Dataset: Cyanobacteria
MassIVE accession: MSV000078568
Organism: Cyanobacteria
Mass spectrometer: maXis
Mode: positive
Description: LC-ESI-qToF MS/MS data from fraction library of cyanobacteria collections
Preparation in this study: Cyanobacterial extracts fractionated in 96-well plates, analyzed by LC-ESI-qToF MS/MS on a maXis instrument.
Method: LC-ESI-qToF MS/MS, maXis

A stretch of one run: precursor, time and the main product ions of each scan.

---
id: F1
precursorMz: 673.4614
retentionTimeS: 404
m_z: [149.0925, 179.0646, 191.0685, 245.1109, 263.1706, 337.2355, 338.2419, 341.2066, 342.2083, 349.2276, 353.1972, 357.1960, 359.2173, 360.2182]
y: [69, 54, 251, 77, 44, 197, 73, 155, 53, 43, 64, 76, 999, 246]

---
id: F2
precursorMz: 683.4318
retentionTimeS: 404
m_z: [198.9963, 204.2129, 227.0602, 235.1292, 240.1240, 242.0864, 257.0991, 348.2779, 368.2550, 371.1602, 393.2334, 537.2889, 568.3159, 683.4338]
y: [82, 82, 80, 129, 82, 80, 80, 87, 89, 209, 92, 92, 91, 999]

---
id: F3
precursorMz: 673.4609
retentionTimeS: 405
m_z: [159.0381, 191.0685, 192.0674, 235.1299, 245.1122, 257.1133, 275.1886, 285.1327, 337.2361, 338.2328, 341.2092, 359.2171, 360.2190, 361.2289]
y: [53, 311, 68, 74, 117, 66, 54, 72, 323, 103, 116, 999, 270, 92]

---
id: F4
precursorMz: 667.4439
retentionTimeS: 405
m_z: [239.0951, 245.1041, 250.1451, 257.1044, 275.1159, 335.1899, 336.1938, 351.1884, 353.1990, 354.1999, 361.2363, 371.2133, 397.2042, 439.2355]
y: [694, 196, 177, 914, 489, 556, 220, 203, 999, 229, 168, 447, 181, 262]

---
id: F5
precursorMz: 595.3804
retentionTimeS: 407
m_z: [204.0765, 219.1409, 231.1029, 235.1332, 275.1094, 279.2019, 280.2388, 315.2375, 335.1877, 349.1774, 509.2757, 592.4327, 593.4799, 595.3812]
y: [50, 48, 57, 80, 57, 58, 53, 49, 50, 49, 49, 61, 144, 999]

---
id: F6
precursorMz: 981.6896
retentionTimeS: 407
m_z: [239.0975, 257.1054, 275.1166, 335.1893, 336.1917, 341.2077, 353.1996, 354.1997, 371.2103, 535.3287, 667.4459, 668.4483, 669.4532, 673.4653]
y: [614, 697, 252, 575, 209, 273, 514, 222, 374, 525, 999, 573, 199, 316]

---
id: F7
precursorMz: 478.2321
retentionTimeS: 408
m_z: [93.0747, 95.0863, 97.0645, 165.1616, 167.1481, 200.1519, 249.1881, 330.2467, 331.2609, 349.2641, 410.2225, 443.3507, 461.3611, 478.2315]
y: [57, 63, 43, 53, 48, 48, 58, 42, 102, 61, 46, 102, 190, 999]

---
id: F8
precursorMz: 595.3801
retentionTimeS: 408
m_z: [95.0921, 160.1207, 243.2057, 257.0768, 273.1158, 281.1570, 297.2415, 337.2306, 450.1973, 475.2667, 576.3199, 592.3309, 593.3583, 595.3786]
y: [56, 54, 51, 52, 54, 59, 77, 73, 53, 50, 50, 54, 49, 999]

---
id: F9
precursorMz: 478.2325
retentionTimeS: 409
m_z: [193.0858, 239.0965, 250.1755, 251.1799, 260.0820, 263.2326, 267.0679, 331.2552, 410.2335, 443.3548, 461.2440, 461.3636, 462.3660, 478.2342]
y: [11, 12, 18, 10, 10, 12, 10, 11, 10, 14, 12, 27, 11, 999]

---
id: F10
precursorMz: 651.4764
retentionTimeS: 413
m_z: [177.1244, 319.2228, 334.1720, 337.2350, 338.2379]
y: [111, 63, 114, 999, 182]

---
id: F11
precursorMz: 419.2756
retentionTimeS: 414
m_z: [147.1209, 161.1323, 171.1179, 279.2415, 293.2657, 307.2609, 321.2333, 337.2379, 378.2376, 385.2307, 386.2343, 397.2141, 417.2618, 419.2765]
y: [78, 75, 75, 74, 74, 74, 74, 127, 75, 93, 86, 109, 115, 999]

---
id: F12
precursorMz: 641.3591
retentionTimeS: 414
m_z: [133.0869, 331.2200, 332.1738, 333.1762, 333.2352, 334.1729, 335.1745, 335.2206, 337.2391, 346.2769, 358.2133, 639.4083, 639.6100]
y: [45, 53, 999, 137, 46, 347, 99, 45, 44, 48, 42, 110, 66]

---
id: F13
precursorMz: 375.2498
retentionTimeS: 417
m_z: [90.8778, 120.9746, 155.1109, 163.1191, 176.0713, 204.1561, 233.1284, 245.0485, 249.1040, 251.1794, 271.1262, 273.1839, 373.2294, 375.2484]
y: [59, 55, 60, 68, 51, 70, 46, 60, 47, 53, 46, 124, 148, 999]

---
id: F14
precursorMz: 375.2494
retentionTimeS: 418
m_z: [106.0687, 113.0952, 227.1773, 229.0779, 235.0439, 235.1904, 272.1432, 279.2215, 291.1970, 299.1918, 319.2199, 330.2577, 335.1915, 375.2491]
y: [78, 78, 89, 187, 83, 95, 104, 89, 98, 108, 98, 95, 89, 999]

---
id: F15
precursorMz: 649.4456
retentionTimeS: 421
m_z: [159.0698, 207.1005, 252.1702, 305.1076, 332.1746, 334.1733, 335.1778, 337.2328, 339.2630, 344.2190, 364.2716, 505.1627, 601.3311, 649.4464]
y: [80, 130, 65, 58, 117, 95, 142, 363, 77, 72, 58, 68, 61, 999]

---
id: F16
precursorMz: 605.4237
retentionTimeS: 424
m_z: [227.0482, 261.1006, 297.2416, 311.2745, 331.2276, 363.2331, 369.1364, 386.9909, 398.8901, 508.1104, 522.2134, 588.2158, 602.8547, 605.4199]
y: [57, 56, 154, 57, 59, 60, 90, 71, 59, 57, 71, 57, 57, 999]

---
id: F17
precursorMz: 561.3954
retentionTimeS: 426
m_z: [137.0933, 229.0861, 270.3120, 287.0950, 367.6808, 403.0024, 416.8520, 427.2056, 481.9537, 483.9502, 500.6812, 507.2940, 507.4958, 561.3938]
y: [73, 56, 82, 59, 59, 56, 56, 78, 87, 68, 75, 60, 54, 999]

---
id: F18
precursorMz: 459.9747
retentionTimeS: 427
m_z: [88.9814, 136.0954, 136.9924, 171.0552, 188.0799, 215.9720, 217.9719, 223.0650, 260.0369, 311.2623, 441.3207, 457.2827, 457.9719, 459.9717]
y: [152, 147, 166, 253, 201, 435, 455, 157, 201, 166, 211, 149, 581, 999]

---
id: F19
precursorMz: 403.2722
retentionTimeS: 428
m_z: [110.0614, 119.0862, 193.0885, 217.0803, 221.1904, 253.1254, 260.1590, 269.2743, 273.1880, 332.2135, 354.0663, 359.1817, 401.2323, 403.2706]
y: [55, 61, 85, 55, 91, 55, 55, 73, 56, 57, 56, 57, 60, 999]

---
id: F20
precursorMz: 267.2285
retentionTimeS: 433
m_z: [97.1017, 128.9566, 133.0983, 149.0536, 173.1101, 180.0337, 184.1941, 185.1353, 190.9567, 227.0271, 249.1954, 257.1503, 265.1486, 267.2271]
y: [532, 383, 345, 420, 345, 411, 392, 476, 364, 392, 355, 532, 345, 999]

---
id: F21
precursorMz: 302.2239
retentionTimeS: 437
m_z: [102.0910, 158.1172, 165.1675, 173.1298, 182.1894, 201.1330, 207.1931, 218.1660, 233.1709, 239.1811, 245.1556, 253.0969, 300.3293, 302.2239]
y: [26, 16, 17, 17, 25, 19, 21, 30, 18, 18, 17, 16, 20, 999]

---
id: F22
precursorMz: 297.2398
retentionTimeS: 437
m_z: [110.9716, 121.0994, 172.1112, 183.1361, 185.0107, 241.1273, 243.2149, 249.1796, 251.2322, 258.2812, 279.2094, 279.2303, 280.2321, 297.2400]
y: [68, 65, 95, 71, 70, 67, 70, 73, 93, 117, 101, 125, 74, 999]

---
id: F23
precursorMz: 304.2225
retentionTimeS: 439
m_z: [95.0494, 102.0916, 144.1043, 162.1393, 168.0878, 204.0708, 218.1631, 225.0164, 260.0532, 288.6856, 289.2439, 290.2704, 302.2252, 304.2198]
y: [103, 86, 92, 94, 94, 80, 138, 78, 94, 88, 84, 76, 999, 690]

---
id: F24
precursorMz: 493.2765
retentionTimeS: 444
m_z: [99.9962, 157.0458, 221.1841, 254.0747, 256.7482, 333.2482, 341.2076, 342.2123, 393.1915, 423.4528, 474.9022, 475.2668, 476.2670, 493.2776]
y: [16, 23, 26, 18, 16, 17, 115, 49, 37, 17, 17, 162, 65, 999]

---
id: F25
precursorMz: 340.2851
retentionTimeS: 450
m_z: [124.9915, 127.0807, 131.0785, 139.1564, 163.1462, 207.1014, 232.1054, 247.1259, 282.3128, 286.1044, 287.2063, 295.1704, 299.0952, 340.2850]
y: [111, 96, 86, 107, 96, 100, 96, 88, 96, 150, 88, 88, 86, 999]

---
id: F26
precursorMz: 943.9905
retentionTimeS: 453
m_z: [241.0471, 260.1752, 317.2301, 393.1467, 413.1503, 466.9079, 488.2101, 498.3385, 742.7339, 755.0596, 816.9290, 826.6799, 942.4870, 943.9872]
y: [92, 92, 94, 96, 94, 106, 100, 98, 106, 114, 116, 106, 132, 999]

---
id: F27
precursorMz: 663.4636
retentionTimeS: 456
m_z: [191.0666, 204.0621, 226.9552, 285.0650, 307.1899, 311.2541, 312.2621, 315.1666, 317.2087, 325.2699, 326.2800, 376.3182, 377.3166, 663.4647]
y: [85, 92, 112, 88, 104, 241, 99, 88, 94, 90, 133, 668, 126, 999]

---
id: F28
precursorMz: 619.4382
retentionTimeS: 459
m_z: [144.0542, 173.0127, 191.1410, 258.8798, 260.1173, 261.1134, 285.1693, 311.2561, 402.2357, 478.2609, 504.1470, 579.2429, 583.2496, 619.4384]
y: [97, 91, 93, 91, 107, 87, 93, 250, 85, 87, 79, 93, 87, 999]

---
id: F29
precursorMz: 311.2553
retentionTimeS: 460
m_z: [123.0786, 147.1187, 148.1244, 161.1297, 208.9070, 235.0865, 272.9908, 274.1660, 287.1355, 291.1935, 293.2758, 309.0662, 309.1293, 311.2560]
y: [51, 48, 44, 40, 56, 51, 52, 49, 49, 42, 41, 41, 100, 999]

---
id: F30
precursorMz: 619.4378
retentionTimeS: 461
m_z: [107.0732, 217.0863, 248.0624, 308.0558, 311.2439, 312.2502, 325.2635, 365.2197, 367.1773, 417.7181, 459.2756, 608.7479, 616.3980, 619.4360]
y: [67, 76, 58, 61, 106, 73, 64, 58, 58, 66, 64, 73, 60, 999]

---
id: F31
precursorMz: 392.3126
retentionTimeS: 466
m_z: [178.1201, 192.1340, 220.1662, 221.1743, 222.1806, 236.1611, 249.2085, 250.1772, 262.1797, 290.2087, 291.2143, 374.3012, 375.3024, 392.3140]
y: [57, 46, 69, 344, 60, 129, 36, 146, 40, 80, 44, 174, 84, 999]

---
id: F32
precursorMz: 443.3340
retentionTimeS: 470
m_z: [135.1243, 139.0719, 146.1158, 198.1380, 218.0638, 322.1873, 345.2461, 346.2639, 347.1978, 365.1587, 365.2195, 365.2625, 441.3391, 443.3329]
y: [82, 92, 75, 75, 79, 75, 75, 75, 86, 86, 75, 75, 75, 999]

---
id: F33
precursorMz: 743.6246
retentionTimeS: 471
m_z: [226.9552, 262.1765, 336.3209, 374.3018, 375.3050, 376.3172, 392.3137]
y: [48, 111, 71, 999, 231, 118, 154]

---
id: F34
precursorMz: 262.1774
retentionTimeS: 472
m_z: [95.0495, 133.1029, 141.9858, 147.0461, 148.0784, 157.0530, 165.0567, 203.1194, 209.0797, 240.1302, 247.1699, 259.1778, 260.2844, 262.1768]
y: [42, 37, 36, 40, 42, 45, 42, 38, 36, 39, 42, 35, 37, 999]

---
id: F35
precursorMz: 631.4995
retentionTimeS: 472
m_z: [158.9619, 178.1373, 262.1771, 263.1783, 265.1426, 294.9449, 321.1523, 374.3002, 392.3120, 393.3192, 401.2943, 481.2036, 615.3856]
y: [44, 59, 999, 191, 47, 45, 46, 42, 619, 177, 43, 45, 45]

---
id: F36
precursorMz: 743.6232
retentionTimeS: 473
m_z: [196.1624, 207.1273, 233.1194, 250.1892, 262.1801, 374.3026, 375.3080, 376.3156, 385.1608, 392.3133, 393.3171, 506.1832, 585.1981, 697.2860]
y: [60, 74, 56, 59, 145, 999, 180, 120, 66, 124, 78, 60, 70, 57]

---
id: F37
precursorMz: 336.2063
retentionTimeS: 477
m_z: [100.0778, 111.1206, 201.9666, 221.7710, 228.1051, 249.3085, 264.1389, 282.0656, 285.1693, 289.1694, 290.1382, 319.2939, 321.2592, 336.2063]
y: [10, 12, 10, 12, 9, 10, 9, 10, 9, 8, 10, 24, 11, 999]

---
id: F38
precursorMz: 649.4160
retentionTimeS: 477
m_z: [336.2067, 337.2101, 338.2038, 339.2064]
y: [999, 199, 304, 58]

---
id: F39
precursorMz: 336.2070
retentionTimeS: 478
m_z: [336.1176, 336.2067]
y: [5, 999]

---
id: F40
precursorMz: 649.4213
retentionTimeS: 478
m_z: [336.2069, 337.2094, 338.2038, 339.2057]
y: [999, 205, 267, 50]

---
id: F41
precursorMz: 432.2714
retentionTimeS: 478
m_z: [147.1088, 192.1014, 226.9476, 285.1727, 299.2365, 319.1971, 323.2565, 332.6564, 336.2059, 337.2137, 346.9421, 349.1589, 376.1945, 432.2705]
y: [26, 91, 40, 35, 28, 35, 32, 34, 357, 48, 54, 26, 26, 999]

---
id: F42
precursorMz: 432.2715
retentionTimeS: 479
m_z: [98.0595, 192.1037, 210.1095, 226.9505, 299.2332, 308.7462, 317.2460, 335.2182, 336.2061, 337.2063, 370.0970, 375.1857, 430.2709, 432.2729]
y: [10, 20, 9, 12, 8, 8, 14, 9, 163, 21, 10, 9, 8, 999]

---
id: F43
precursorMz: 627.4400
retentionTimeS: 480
m_z: [311.2540, 312.2565, 314.2239, 315.2257, 316.2207, 317.2209, 318.2272, 323.1989, 382.1591]
y: [229, 72, 999, 301, 297, 130, 49, 44, 44]

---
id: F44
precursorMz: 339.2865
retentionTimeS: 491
m_z: [100.0002, 145.0688, 149.0997, 200.0674, 235.0987, 249.1482, 262.9207, 277.2228, 305.1353, 314.1640, 336.2116, 337.1070, 337.2083, 339.2871]
y: [74, 58, 61, 72, 74, 61, 64, 69, 61, 62, 63, 76, 199, 999]

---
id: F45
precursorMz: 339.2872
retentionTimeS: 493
m_z: [205.1610, 219.2321, 225.0820, 251.1627, 263.1078, 268.1193, 274.1626, 274.1856, 283.1427, 293.1870, 294.1863, 309.1430, 337.2144, 339.2866]
y: [44, 54, 44, 46, 59, 43, 54, 42, 46, 48, 50, 44, 137, 999]

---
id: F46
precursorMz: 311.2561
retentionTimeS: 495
m_z: [151.1482, 186.1223, 196.2031, 207.0957, 215.0734, 225.1568, 269.1013, 272.0642, 279.1615, 293.1751, 294.1800, 307.1307, 309.1562, 311.2547]
y: [240, 370, 376, 240, 292, 292, 266, 253, 298, 266, 253, 246, 513, 999]

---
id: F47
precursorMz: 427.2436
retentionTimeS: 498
m_z: [157.1128, 158.9607, 226.9515, 258.0606, 288.9198, 300.8982, 307.2005, 309.2446, 344.6621, 372.1519, 390.8650, 425.2117, 425.2793, 427.2464]
y: [95, 93, 144, 113, 130, 93, 99, 93, 132, 107, 101, 93, 130, 999]

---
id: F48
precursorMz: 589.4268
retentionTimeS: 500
m_z: [236.0915, 350.1486, 383.8531, 395.1696, 435.1891, 453.1707, 485.7766, 521.2700, 548.2455, 555.3566, 559.5200, 567.0021, 587.3561, 589.4268]
y: [46, 49, 46, 45, 53, 48, 57, 61, 46, 48, 56, 48, 79, 999]

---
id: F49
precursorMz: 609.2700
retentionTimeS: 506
m_z: [153.0309, 277.1799, 299.1745, 475.1974, 476.1220, 478.2336, 503.2382, 505.2611, 511.2693, 550.2563, 559.2285, 590.2548, 606.3653, 609.2670]
y: [103, 105, 119, 105, 105, 123, 141, 101, 105, 209, 105, 112, 146, 999]

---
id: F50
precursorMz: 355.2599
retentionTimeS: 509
m_z: [111.0827, 113.0780, 129.0718, 169.1991, 271.9820, 287.1969, 295.2846, 313.2911, 314.2958, 331.2990, 332.3065, 337.7541, 353.0596, 355.2605]
y: [47, 75, 61, 44, 51, 103, 75, 46, 65, 398, 60, 45, 46, 999]

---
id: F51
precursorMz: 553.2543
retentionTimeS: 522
m_z: [111.0429, 115.9706, 216.9515, 359.1593, 419.1872, 453.2134, 480.4268, 480.9941, 518.3275, 529.0032, 531.5882, 538.9927, 551.6624, 553.2552]
y: [46, 52, 49, 46, 75, 50, 54, 57, 47, 65, 62, 49, 52, 999]

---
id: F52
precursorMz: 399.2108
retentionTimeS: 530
m_z: [149.1314, 156.1339, 243.2088, 273.0370, 273.2322, 279.2049, 289.2135, 370.1659, 373.1011, 379.0256, 381.3156, 397.2581, 397.2904, 399.2104]
y: [37, 37, 41, 41, 40, 44, 45, 47, 43, 39, 43, 49, 296, 999]

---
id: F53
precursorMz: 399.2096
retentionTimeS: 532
m_z: [121.1016, 156.1414, 181.1195, 193.1522, 237.0896, 244.0849, 301.1419, 345.3646, 350.1488, 352.2151, 367.2612, 397.1822, 397.2947, 399.2095]
y: [79, 65, 68, 57, 72, 60, 62, 62, 61, 75, 69, 69, 267, 999]

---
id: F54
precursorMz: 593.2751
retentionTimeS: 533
m_z: [447.2211, 460.2261, 461.2343, 462.2263, 492.2501, 505.2216, 506.2167, 533.2510, 534.2546, 535.2590, 550.2543, 562.3644, 565.2758, 593.2772]
y: [24, 17, 34, 17, 20, 20, 22, 106, 37, 17, 16, 20, 26, 999]

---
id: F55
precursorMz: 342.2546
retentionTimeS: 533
m_z: [95.0941, 100.0739, 125.0606, 224.1129, 260.2074, 271.2181, 276.1140, 288.1517, 301.2023, 306.2839, 320.3076, 340.2536, 340.3586, 342.2544]
y: [57, 87, 56, 44, 51, 47, 50, 50, 79, 69, 51, 47, 73, 999]

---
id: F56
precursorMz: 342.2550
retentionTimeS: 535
m_z: [95.0825, 151.1435, 201.1276, 223.8032, 260.0598, 266.2751, 301.0746, 301.2119, 305.8315, 324.1950, 325.1023, 339.2685, 340.3637, 342.2548]
y: [48, 47, 63, 51, 45, 45, 46, 54, 54, 58, 59, 48, 63, 999]

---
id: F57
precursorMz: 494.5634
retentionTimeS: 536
m_z: [166.0529, 177.1240, 211.0904, 226.9508, 254.1335, 270.3247, 271.3262, 284.9510, 288.9160, 342.6883, 349.2110, 435.8041, 451.3168, 494.5657]
y: [26, 26, 21, 40, 21, 22, 23, 23, 22, 22, 24, 22, 21, 999]

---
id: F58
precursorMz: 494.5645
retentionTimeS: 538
m_z: [133.0800, 144.0853, 161.0287, 177.1134, 226.9554, 242.2352, 270.3047, 295.0988, 322.2590, 352.1928, 424.2849, 429.3012, 492.5648, 494.5650]
y: [33, 27, 27, 38, 44, 26, 26, 27, 29, 28, 26, 26, 45, 999]

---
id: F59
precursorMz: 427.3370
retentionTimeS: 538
m_z: [131.0467, 213.1543, 218.2051, 258.2270, 335.1951, 337.2607, 348.3004, 356.0881, 360.9419, 392.8943, 409.3524, 425.2119, 425.3268, 427.3363]
y: [84, 75, 81, 77, 75, 88, 79, 90, 77, 77, 138, 79, 138, 999]

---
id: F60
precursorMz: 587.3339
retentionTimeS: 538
m_z: [122.0739, 143.0860, 151.0675, 294.1730, 295.1843, 322.1053, 348.2748, 349.7691, 442.2263, 555.3259, 584.1971, 584.3544, 584.8805, 587.3340]
y: [87, 90, 72, 80, 72, 76, 74, 78, 74, 94, 112, 99, 76, 999]

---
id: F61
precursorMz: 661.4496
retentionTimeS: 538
m_z: [162.0507, 204.0879, 254.0828, 272.1632, 301.1470, 315.1870, 349.2184, 437.0598, 439.3055, 573.3436, 613.8018, 658.4086, 658.9266, 661.4493]
y: [78, 129, 91, 88, 124, 80, 80, 80, 82, 88, 93, 103, 80, 999]

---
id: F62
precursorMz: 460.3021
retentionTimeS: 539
m_z: [151.0773, 179.1056, 192.1045, 210.1148, 285.0485, 295.2014, 302.2463, 303.1726, 303.6771, 324.2056, 378.1466, 435.1978, 457.3461, 460.3033]
y: [50, 64, 111, 60, 61, 52, 57, 58, 120, 54, 54, 51, 52, 999]

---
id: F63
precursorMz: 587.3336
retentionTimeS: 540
m_z: [111.0893, 159.0824, 165.0542, 165.1335, 301.2045, 329.2457, 342.2758, 471.2748, 518.1237, 551.4522, 585.2631, 585.3359, 585.3843, 587.3329]
y: [28, 26, 26, 26, 27, 30, 27, 28, 28, 28, 32, 56, 42, 999]

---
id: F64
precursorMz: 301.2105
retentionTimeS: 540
m_z: [117.0891, 135.1128, 139.9347, 196.1791, 239.2370, 240.2459, 241.2419, 257.2440, 257.2780, 257.3099, 258.2515, 259.2518, 276.2649, 301.2108]
y: [90, 88, 109, 105, 87, 188, 95, 202, 87, 81, 592, 154, 170, 999]

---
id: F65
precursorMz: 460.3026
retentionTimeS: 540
m_z: [98.0592, 113.0592, 123.0721, 162.9717, 192.0723, 192.1068, 210.1095, 221.1965, 289.1763, 303.1605, 418.4548, 418.8539, 422.6753, 460.3036]
y: [134, 42, 42, 59, 49, 54, 43, 57, 60, 51, 54, 48, 49, 999]

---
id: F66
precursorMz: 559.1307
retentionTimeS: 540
m_z: [301.1735, 301.2109, 302.2121, 557.3528, 559.1309]
y: [55, 999, 235, 41, 214]

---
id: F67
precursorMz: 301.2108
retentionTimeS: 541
m_z: [130.0620, 152.1458, 154.1298, 178.7861, 211.0383, 222.2272, 240.2413, 257.2497, 258.2495, 259.2549, 276.2555, 284.2861, 299.3275, 301.2101]
y: [60, 70, 63, 67, 58, 95, 139, 143, 799, 105, 73, 69, 72, 999]

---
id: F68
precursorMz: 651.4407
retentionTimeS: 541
m_z: [138.0271, 139.0368, 156.1091, 223.1412, 309.1483, 309.2063, 311.1483, 407.2369, 411.1906, 420.2563, 648.4305, 649.4207, 649.4609, 651.4456]
y: [100, 124, 78, 103, 97, 107, 112, 152, 84, 95, 138, 190, 153, 999]

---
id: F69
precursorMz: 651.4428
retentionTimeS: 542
m_z: [195.0961, 239.1271, 295.1537, 311.1460, 347.2199, 363.2596, 386.2005, 407.2380, 408.3059, 475.2711, 505.4400, 631.4564, 649.4190, 651.4423]
y: [109, 97, 73, 74, 88, 64, 61, 113, 65, 65, 65, 61, 82, 999]

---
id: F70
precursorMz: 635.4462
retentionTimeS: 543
m_z: [158.9643, 322.2339, 323.1592, 430.9095, 435.3139, 485.2856, 559.2567, 565.1225, 615.4276, 617.4174, 632.4064, 632.4250, 633.4266, 635.4461]
y: [136, 112, 112, 134, 119, 114, 117, 145, 140, 170, 140, 153, 153, 999]

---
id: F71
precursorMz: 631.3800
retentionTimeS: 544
m_z: [158.9607, 233.1223, 236.1404, 249.1701, 251.1625, 300.0804, 301.2080, 401.2314, 402.2340, 487.3527, 507.2850, 562.4286, 571.3480, 631.3798]
y: [79, 76, 76, 73, 108, 83, 134, 126, 74, 80, 76, 87, 190, 999]

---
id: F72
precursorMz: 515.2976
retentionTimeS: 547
m_z: [131.0518, 190.0504, 226.9569, 277.1371, 281.2775, 303.1989, 345.2356, 371.2430, 395.7406, 469.2337, 512.3876, 513.3240, 513.4007, 515.2980]
y: [18, 17, 24, 15, 15, 17, 16, 16, 19, 20, 23, 24, 16, 999]

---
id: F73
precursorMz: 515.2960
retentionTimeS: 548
m_z: [123.1185, 226.9503, 235.1340, 238.0685, 290.1148, 303.2370, 313.1740, 329.2063, 359.1408, 361.7065, 395.2256, 451.3134, 451.3641, 515.2977]
y: [89, 184, 78, 74, 76, 83, 81, 87, 74, 81, 95, 93, 83, 999]

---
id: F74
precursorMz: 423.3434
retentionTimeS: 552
m_z: [187.1555, 209.1141, 226.9822, 309.2656, 313.8325, 321.2377, 325.2419, 363.3278, 364.1895, 371.0857, 403.3101, 420.4601, 421.2382, 423.3442]
y: [89, 79, 81, 97, 79, 81, 89, 87, 79, 93, 85, 81, 156, 999]

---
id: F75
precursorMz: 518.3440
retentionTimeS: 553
m_z: [56.9940, 109.0220, 270.3107, 276.0875, 318.1230, 382.3045, 417.2503, 431.2661, 470.9807, 515.2880, 515.3767, 516.2495, 516.3561, 518.3433]
y: [121, 116, 162, 126, 109, 131, 172, 134, 116, 271, 190, 124, 131, 999]

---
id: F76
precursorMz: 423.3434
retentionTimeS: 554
m_z: [123.1294, 161.1347, 163.1444, 168.1755, 226.9530, 245.2273, 257.2267, 307.2144, 361.2782, 381.2948, 407.3502, 421.0642, 421.3296, 423.3441]
y: [84, 66, 63, 61, 89, 55, 54, 57, 60, 54, 61, 58, 61, 999]

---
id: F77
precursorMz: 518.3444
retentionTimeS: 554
m_z: [134.0227, 162.0488, 164.0736, 168.0697, 187.0847, 221.0729, 236.0120, 276.0800, 382.3066, 479.3648, 515.3789, 516.2986, 516.3571, 518.3408]
y: [136, 131, 166, 126, 114, 223, 114, 213, 126, 119, 186, 186, 196, 999]

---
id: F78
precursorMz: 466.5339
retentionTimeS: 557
m_z: [123.1162, 195.1378, 215.2544, 242.2796, 243.2851, 278.2379, 367.8259, 369.9322, 381.2956, 400.8279, 445.3581, 450.1212, 463.3323, 466.5341]
y: [23, 26, 25, 48, 33, 23, 24, 25, 26, 22, 40, 23, 41, 999]

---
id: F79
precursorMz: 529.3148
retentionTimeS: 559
m_z: [150.0954, 224.1037, 226.0775, 226.9541, 281.8281, 302.1492, 309.2656, 329.1330, 428.3076, 455.5083, 465.2148, 490.7198, 527.4218, 529.3110]
y: [56, 52, 59, 63, 63, 50, 57, 56, 57, 69, 65, 57, 69, 999]

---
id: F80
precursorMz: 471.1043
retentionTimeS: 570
m_z: [116.0528, 128.1441, 159.9268, 172.1159, 173.1181, 174.1853, 204.0820, 210.0735, 270.0301, 286.0363, 336.9681, 467.5362, 468.5388, 471.1038]
y: [122, 60, 34, 419, 30, 36, 41, 31, 46, 30, 32, 37, 216, 999]

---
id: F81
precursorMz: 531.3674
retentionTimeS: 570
m_z: [121.1015, 123.0797, 133.1051, 144.9297, 151.0724, 153.1298, 161.1305, 179.1431, 180.1490, 195.1377, 249.1889, 472.1692, 529.3809, 531.3693]
y: [106, 121, 71, 63, 91, 59, 103, 64, 108, 87, 60, 74, 91, 999]

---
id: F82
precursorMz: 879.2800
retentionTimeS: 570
m_z: [172.1147, 286.0371, 471.1045, 472.1057, 473.1024, 474.1052, 475.0998]
y: [147, 41, 999, 248, 554, 105, 66]

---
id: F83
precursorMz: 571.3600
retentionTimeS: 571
m_z: [107.0875, 158.9667, 173.1152, 191.0748, 251.1590, 252.1679, 401.2158, 407.3249, 455.8906, 471.1490, 528.4902, 535.2882, 537.9947, 571.3593]
y: [17, 25, 15, 16, 59, 19, 14, 17, 14, 16, 16, 15, 17, 999]

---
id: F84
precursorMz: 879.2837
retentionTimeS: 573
m_z: [116.0553, 172.1149, 226.9510, 362.9258, 441.3662, 471.1017, 472.1074, 473.1008, 474.1108, 523.3464, 524.8272, 673.4433, 738.2816, 772.3463]
y: [78, 204, 220, 93, 81, 999, 134, 887, 388, 78, 91, 106, 81, 87]

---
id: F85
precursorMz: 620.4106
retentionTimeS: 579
m_z: [158.9568, 184.8862, 204.0822, 235.1293, 340.3461, 486.8610, 522.5969, 586.3542, 604.3756, 617.4279, 617.9229, 618.4349, 618.5396, 620.4071]
y: [63, 61, 63, 67, 71, 74, 75, 80, 69, 133, 104, 74, 64, 999]

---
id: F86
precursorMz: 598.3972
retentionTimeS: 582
m_z: [158.9594, 226.9539, 228.0932, 243.1313, 277.1435, 329.2204, 341.3705, 352.8467, 459.2032, 583.6296, 595.9065, 596.0717, 596.4216, 598.3962]
y: [73, 69, 58, 65, 56, 65, 70, 84, 56, 67, 118, 78, 117, 999]

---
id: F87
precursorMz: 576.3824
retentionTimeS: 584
m_z: [135.0974, 147.0026, 254.1367, 286.3167, 288.9225, 325.8956, 395.2332, 442.8716, 528.8476, 555.3569, 565.3867, 573.3795, 574.4068, 576.3865]
y: [87, 82, 69, 80, 77, 75, 84, 71, 80, 73, 73, 207, 71, 999]

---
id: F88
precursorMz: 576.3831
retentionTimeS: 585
m_z: [135.0526, 147.1209, 288.9157, 306.9007, 328.0730, 507.4019, 513.1432, 513.3577, 514.3477, 524.2714, 566.3819, 573.4854, 574.3885, 576.3851]
y: [81, 95, 62, 65, 67, 68, 65, 68, 62, 62, 67, 64, 120, 999]

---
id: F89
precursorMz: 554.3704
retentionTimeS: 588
m_z: [280.1068, 302.8416, 332.0178, 528.4838, 529.0031, 536.9845, 538.0227, 551.3285, 551.6395, 551.8306, 552.3104, 552.3391, 552.6304, 554.3715]
y: [70, 99, 76, 83, 78, 73, 92, 80, 151, 78, 109, 90, 124, 999]

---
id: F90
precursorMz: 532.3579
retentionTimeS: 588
m_z: [124.1208, 158.9643, 222.0823, 226.9515, 254.1430, 321.1451, 399.2475, 437.2469, 459.3310, 465.2122, 521.3828, 523.0188, 524.4034, 532.3550]
y: [76, 82, 73, 82, 78, 76, 100, 78, 99, 167, 84, 82, 106, 999]

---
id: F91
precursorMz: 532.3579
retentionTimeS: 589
m_z: [122.0628, 152.1065, 158.9643, 287.1659, 329.2410, 334.2773, 352.8167, 370.2730, 373.2086, 465.2195, 521.3586, 529.8824, 530.3914, 532.3585]
y: [72, 71, 77, 68, 129, 76, 97, 66, 72, 127, 72, 156, 130, 999]
